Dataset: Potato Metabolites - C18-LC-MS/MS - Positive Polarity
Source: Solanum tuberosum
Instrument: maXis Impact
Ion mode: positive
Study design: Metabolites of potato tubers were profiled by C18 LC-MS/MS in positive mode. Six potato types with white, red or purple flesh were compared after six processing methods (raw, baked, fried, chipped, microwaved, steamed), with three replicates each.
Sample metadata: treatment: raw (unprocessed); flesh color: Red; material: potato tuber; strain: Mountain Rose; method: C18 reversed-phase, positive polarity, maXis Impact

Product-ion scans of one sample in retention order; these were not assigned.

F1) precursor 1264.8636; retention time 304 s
very strong (over 60%) at m/z 271.0596.
strong (25 to 60%) at m/z 755.2153 917.2679.
medium (5 to 25%) at m/z 433.1113 272.0624 541.1101 703.1639 918.2736 1157.3102 704.1656.

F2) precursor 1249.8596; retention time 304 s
very strong (over 60%) at m/z 271.0597.
strong (25 to 60%) at m/z 725.2058 887.2559.
medium (5 to 25%) at m/z 433.1139 272.0629 541.1100 703.1661 542.1105 726.2094 888.2668.

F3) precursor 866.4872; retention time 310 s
very strong (over 60%) at m/z 866.4876.
weak (up to 5%) at m/z 215.1379 177.0505 147.0430.

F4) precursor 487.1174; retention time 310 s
very strong (over 60%) at m/z 177.0553.
strong (25 to 60%) at m/z 345.0254 271.0591 327.0158.
medium (5 to 25%) at m/z 363.0388 145.0288 121.0271 147.0406 185.0143 254.0453.

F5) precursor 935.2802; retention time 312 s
very strong (over 60%) at m/z 147.0427 309.0949 163.0400 121.0271 271.0599 289.0714.
strong (25 to 60%) at m/z 293.1007 177.0555 323.1108 139.0386.

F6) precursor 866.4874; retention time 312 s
very strong (over 60%) at m/z 866.4888.
medium (5 to 25%) at m/z 147.0449 864.4793 455.2174 143.0813 553.1096 577.2982 287.0503 271.0584 102.0526.

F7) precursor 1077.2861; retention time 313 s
very strong (over 60%) at m/z 271.0597.
strong (25 to 60%) at m/z 147.0445 293.1006.
medium (5 to 25%) at m/z 272.0626 433.1083 725.2069 294.1065 431.0776 726.2063 270.0509.

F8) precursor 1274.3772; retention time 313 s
very strong (over 60%) at m/z 293.1020 147.0428.
strong (25 to 60%) at m/z 271.0591 433.1096.
medium (5 to 25%) at m/z 294.1051 725.2059 887.2582 270.0507 272.0647 449.0848.

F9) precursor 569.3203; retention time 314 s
very strong (over 60%) at m/z 260.1058 149.0735 104.0527.
strong (25 to 60%) at m/z 129.1019 243.0793 261.1602 120.0798 233.1641 228.1698.
medium (5 to 25%) at m/z 373.1931.

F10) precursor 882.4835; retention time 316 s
very strong (over 60%) at m/z 882.4825.
strong (25 to 60%) at m/z 271.0595.
medium (5 to 25%) at m/z 147.0434 293.1017 725.2062 433.1113.
weak (up to 5%) at m/z 119.0446 270.0495 231.1043 169.0519.

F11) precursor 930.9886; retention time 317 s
very strong (over 60%) at m/z 930.9885 271.0597 147.0435.
strong (25 to 60%) at m/z 616.3273 299.1315 398.2049.
medium (5 to 25%) at m/z 163.0429 433.1203 865.9397 822.9290.

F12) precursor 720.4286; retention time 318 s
very strong (over 60%) at m/z 720.4285 271.0602.
weak (up to 5%) at m/z 121.0262 147.0434 159.0904.

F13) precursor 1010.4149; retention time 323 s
very strong (over 60%) at m/z 110.0728 1010.4147.
strong (25 to 60%) at m/z 209.1038 324.1299 159.0926 175.1054 991.6423 318.1515 147.0419 435.2247.

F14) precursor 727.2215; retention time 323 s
very strong (over 60%) at m/z 271.0597.
medium (5 to 25%) at m/z 272.0624 147.0436 622.0258.
weak (up to 5%) at m/z 725.2089 213.0867 275.0896.

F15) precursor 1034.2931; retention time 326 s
very strong (over 60%) at m/z 1034.2963.
strong (25 to 60%) at m/z 402.0934 293.1013 418.0908 271.0619 580.1428 419.0970 147.0438.
medium (5 to 25%) at m/z 872.2349 726.2443.

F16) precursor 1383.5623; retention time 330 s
very strong (over 60%) at m/z 1383.5608 435.1624 249.0964.
strong (25 to 60%) at m/z 320.1340.
medium (5 to 25%) at m/z 110.0698 221.1030 436.1681 437.1664 233.1281 1378.5438.

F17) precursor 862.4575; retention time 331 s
very strong (over 60%) at m/z 862.4575.
weak (up to 5%) at m/z 159.0911 271.0575 215.0985 860.3671 197.1702 129.1124 120.0827 264.1038 326.1966.

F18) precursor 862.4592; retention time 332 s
very strong (over 60%) at m/z 862.4570.
medium (5 to 25%) at m/z 110.0680 79.0904 141.0667 122.0719 147.0431 249.1023 435.1488 527.2574 608.3569.

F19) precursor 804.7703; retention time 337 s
very strong (over 60%) at m/z 147.0438.
strong (25 to 60%) at m/z 541.1135 293.1016 703.1653.
medium (5 to 25%) at m/z 542.1122 271.0614 148.0458 173.1297 704.1672 171.1111.

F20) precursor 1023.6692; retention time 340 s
very strong (over 60%) at m/z 249.0978 221.1013.
strong (25 to 60%) at m/z 435.1599 1023.6628 159.0904 320.1333 1019.4093 250.1010 110.0697 130.0655.

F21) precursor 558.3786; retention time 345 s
very strong (over 60%) at m/z 558.3787.

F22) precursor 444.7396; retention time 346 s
very strong (over 60%) at m/z 398.3418.
strong (25 to 60%) at m/z 399.3448.
medium (5 to 25%) at m/z 396.3256.
weak (up to 5%) at m/z 400.3477.

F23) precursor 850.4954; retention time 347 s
very strong (over 60%) at m/z 850.4971.

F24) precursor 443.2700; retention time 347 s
very strong (over 60%) at m/z 398.3417.
strong (25 to 60%) at m/z 399.3448.
weak (up to 5%) at m/z 400.3478 129.0537 85.0286.

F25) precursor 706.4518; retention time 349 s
very strong (over 60%) at m/z 706.4515.
weak (up to 5%) at m/z 706.6060.

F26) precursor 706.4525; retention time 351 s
very strong (over 60%) at m/z 706.4526.
weak (up to 5%) at m/z 706.5924.

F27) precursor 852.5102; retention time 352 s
very strong (over 60%) at m/z 852.5095.
weak (up to 5%) at m/z 850.4980.

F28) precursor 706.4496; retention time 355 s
very strong (over 60%) at m/z 706.4489.
medium (5 to 25%) at m/z 129.0999 136.0747 86.1006 147.0420 122.1061 145.0589.
weak (up to 5%) at m/z 509.3273 228.1678 704.3344.

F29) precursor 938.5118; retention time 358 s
very strong (over 60%) at m/z 938.5112.
medium (5 to 25%) at m/z 894.5200.
weak (up to 5%) at m/z 895.5234 189.0775 398.3435 380.3300 896.5236.

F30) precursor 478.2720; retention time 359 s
very strong (over 60%) at m/z 398.3410.
strong (25 to 60%) at m/z 399.3472.
medium (5 to 25%) at m/z 129.0537 87.0082 400.3543 111.0454.
weak (up to 5%) at m/z 255.0475 189.0736 317.6860 98.0977.

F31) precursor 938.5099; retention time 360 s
very strong (over 60%) at m/z 938.5086.
medium (5 to 25%) at m/z 894.5193 895.5223.
weak (up to 5%) at m/z 896.5220 380.3327 189.0781 897.5272 398.3402 129.0506 426.3389.

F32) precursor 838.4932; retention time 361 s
very strong (over 60%) at m/z 838.4945.
weak (up to 5%) at m/z 271.0631 145.0446 505.0278 525.2873 390.0800 293.1046 119.0473 607.1124 119.0842.

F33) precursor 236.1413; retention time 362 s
very strong (over 60%) at m/z 142.1227.
medium (5 to 25%) at m/z 136.0512 138.0491 124.1108 107.0857 143.1244.
weak (up to 5%) at m/z 96.0194 236.1382 136.0879 123.1212.

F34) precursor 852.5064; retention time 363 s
very strong (over 60%) at m/z 852.5091.
medium (5 to 25%) at m/z 850.4941 116.0658 187.1439 563.2182.
weak (up to 5%) at m/z 120.0798 835.7935 245.1238 154.1561 201.1168.

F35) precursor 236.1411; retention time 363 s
very strong (over 60%) at m/z 142.1222.
strong (25 to 60%) at m/z 136.0513 143.1252.
medium (5 to 25%) at m/z 138.0513 137.0570 124.1089 113.0587 96.0824 136.1502 96.0201.

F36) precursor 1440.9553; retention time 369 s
very strong (over 60%) at m/z 1439.2802.
strong (25 to 60%) at m/z 1438.9517 1440.9592 217.1297 1438.6891 245.1234 1438.6077.
medium (5 to 25%) at m/z 157.0929 205.0993 1247.4669.

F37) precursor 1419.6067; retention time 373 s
very strong (over 60%) at m/z 1419.6123.
strong (25 to 60%) at m/z 245.1288 116.0696 217.1346 1382.2542 360.1915.
medium (5 to 25%) at m/z 1381.9767 1414.9489 263.1362 1381.9188.

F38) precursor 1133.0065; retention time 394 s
very strong (over 60%) at m/z 185.1643.
strong (25 to 60%) at m/z 1133.0082 86.0992 116.0720 213.1603 187.1437.
medium (5 to 25%) at m/z 245.1323 950.4302 217.1277 1079.9860.

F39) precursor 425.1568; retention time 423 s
very strong (over 60%) at m/z 425.1541.
medium (5 to 25%) at m/z 119.0474 305.0930 173.0797 84.0835 137.1031 241.0081 313.1950 259.0678 192.1078.

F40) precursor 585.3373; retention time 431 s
very strong (over 60%) at m/z 216.1218.
medium (5 to 25%) at m/z 123.1164 585.3321 242.1411 159.0669 160.0689 217.1266 371.2153 99.0433 102.0957.

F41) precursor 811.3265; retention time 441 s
very strong (over 60%) at m/z 425.1385.
strong (25 to 60%) at m/z 409.1594.
medium (5 to 25%) at m/z 426.1399 427.1379 410.1649.
weak (up to 5%) at m/z 110.0732 121.0296 354.1248 387.0343 427.1929.

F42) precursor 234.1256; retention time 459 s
very strong (over 60%) at m/z 136.0534.
strong (25 to 60%) at m/z 138.0503.
medium (5 to 25%) at m/z 83.0485 108.9341 109.0690 124.0871 130.0691 147.0486 143.0899 155.0189.

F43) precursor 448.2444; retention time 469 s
very strong (over 60%) at m/z 409.1729 331.1294.
strong (25 to 60%) at m/z 175.0154.
medium (5 to 25%) at m/z 410.1794 275.0677 333.1439 387.1959 279.0972 379.1267 148.0509.

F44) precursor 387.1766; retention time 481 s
very strong (over 60%) at m/z 119.0488.
medium (5 to 25%) at m/z 120.0515 91.0568 113.0593.
weak (up to 5%) at m/z 95.0494 137.0598 267.1239 94.0893 83.0492 92.0578.

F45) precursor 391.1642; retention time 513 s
very strong (over 60%) at m/z 391.1648.
medium (5 to 25%) at m/z 177.9488 298.1221 319.9935 169.0216 273.1105 121.0974 177.0587 283.1844 353.8255.

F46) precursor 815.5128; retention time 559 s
very strong (over 60%) at m/z 815.5112.
medium (5 to 25%) at m/z 468.8766 136.0874 323.8569 139.8875 177.1089 730.8954 310.2063 558.0367 421.3443.

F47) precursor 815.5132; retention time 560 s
very strong (over 60%) at m/z 815.5143.
medium (5 to 25%) at m/z 812.5559 313.0530 328.2191 366.1156 135.0827.
weak (up to 5%) at m/z 133.0865 781.2087 545.1484 291.2345.

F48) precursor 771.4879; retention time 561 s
very strong (over 60%) at m/z 771.4855.
medium (5 to 25%) at m/z 337.3010 337.4106.
weak (up to 5%) at m/z 176.0652 413.4920 373.8987 527.2435 167.0267 148.0813 222.0068.

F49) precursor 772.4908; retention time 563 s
very strong (over 60%) at m/z 772.4890.
medium (5 to 25%) at m/z 425.8613 244.8944 290.1530 321.9528 530.9163 441.1880 134.0931 371.1588 119.0494.

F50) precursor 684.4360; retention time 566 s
very strong (over 60%) at m/z 684.4380.
strong (25 to 60%) at m/z 622.0283.
medium (5 to 25%) at m/z 623.0329 367.9858 682.4280 402.9745 186.0816 472.1759 227.1286 266.9417.

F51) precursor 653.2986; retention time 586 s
very strong (over 60%) at m/z 653.3015.
strong (25 to 60%) at m/z 597.2396 541.1717.
medium (5 to 25%) at m/z 542.1778 598.2328 189.1592 123.0784 579.2224 597.4404 130.0713.

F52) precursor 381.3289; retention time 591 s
very strong (over 60%) at m/z 381.3285.
strong (25 to 60%) at m/z 127.0285 129.0473.
medium (5 to 25%) at m/z 145.0418 111.0385 151.0783 74.9464 365.2981 170.1014 131.0269.

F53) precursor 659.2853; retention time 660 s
very strong (over 60%) at m/z 659.2873.
weak (up to 5%) at m/z 339.0307 583.2545 526.1790 459.9687 581.2363 639.3148 200.9630 177.0296 332.6614.

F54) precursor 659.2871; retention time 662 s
very strong (over 60%) at m/z 659.2877.
weak (up to 5%) at m/z 583.2516 639.3082 582.2501 581.2480 640.3088 526.1937 584.2534 637.3135 638.3110.

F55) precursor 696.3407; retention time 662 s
very strong (over 60%) at m/z 659.2872 581.2429.
strong (25 to 60%) at m/z 637.3049 582.2464.
medium (5 to 25%) at m/z 638.3068 525.1801 393.0851 337.0240 639.3076 583.2504.

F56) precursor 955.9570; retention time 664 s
very strong (over 60%) at m/z 637.3031 581.2424.
strong (25 to 60%) at m/z 638.3053 582.2427.
medium (5 to 25%) at m/z 525.1855 583.2410 659.2870 155.0559 393.0842 119.0841.

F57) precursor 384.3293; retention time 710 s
very strong (over 60%) at m/z 384.3279.
medium (5 to 25%) at m/z 132.0487 382.3428 312.2408 229.1228 109.0627 178.0919 174.0684 176.9343 165.0666.

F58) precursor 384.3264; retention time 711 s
very strong (over 60%) at m/z 384.3276.
medium (5 to 25%) at m/z 382.3293 132.0484 162.0178 243.0928 113.0839 322.8986 140.9666 115.9628 129.0528.

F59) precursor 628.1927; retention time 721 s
very strong (over 60%) at m/z 355.0696.
strong (25 to 60%) at m/z 223.0627 299.0595 285.0105 356.0705 281.0492.
medium (5 to 25%) at m/z 371.1030 225.0448 267.0012 357.0665.

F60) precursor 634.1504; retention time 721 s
very strong (over 60%) at m/z 634.1496.
strong (25 to 60%) at m/z 358.0660 287.0045.
medium (5 to 25%) at m/z 357.0637 223.0634 285.0043 371.0897 359.0665 283.0435 225.0610.

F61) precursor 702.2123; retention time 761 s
very strong (over 60%) at m/z 355.0694.
strong (25 to 60%) at m/z 299.0627 359.0280 341.0198 223.0627 429.0919 281.0519 356.0730 149.0427.
medium (5 to 25%) at m/z 285.0105.

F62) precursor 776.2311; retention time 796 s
very strong (over 60%) at m/z 355.0713.
strong (25 to 60%) at m/z 359.0291 299.0618 356.0705 285.0068 371.1022 281.0538 341.0181 360.0289 445.1235.

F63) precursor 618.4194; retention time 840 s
very strong (over 60%) at m/z 540.0074.
strong (25 to 60%) at m/z 455.9832 477.9814 558.0137 118.0925 349.9618 193.0051 475.9855 145.0135 170.9661.

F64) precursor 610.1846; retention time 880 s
very strong (over 60%) at m/z 355.0681.
strong (25 to 60%) at m/z 239.0954 356.0728 147.0670 357.0703 299.0604 285.0124 221.0874.
medium (5 to 25%) at m/z 418.9922 149.0457.
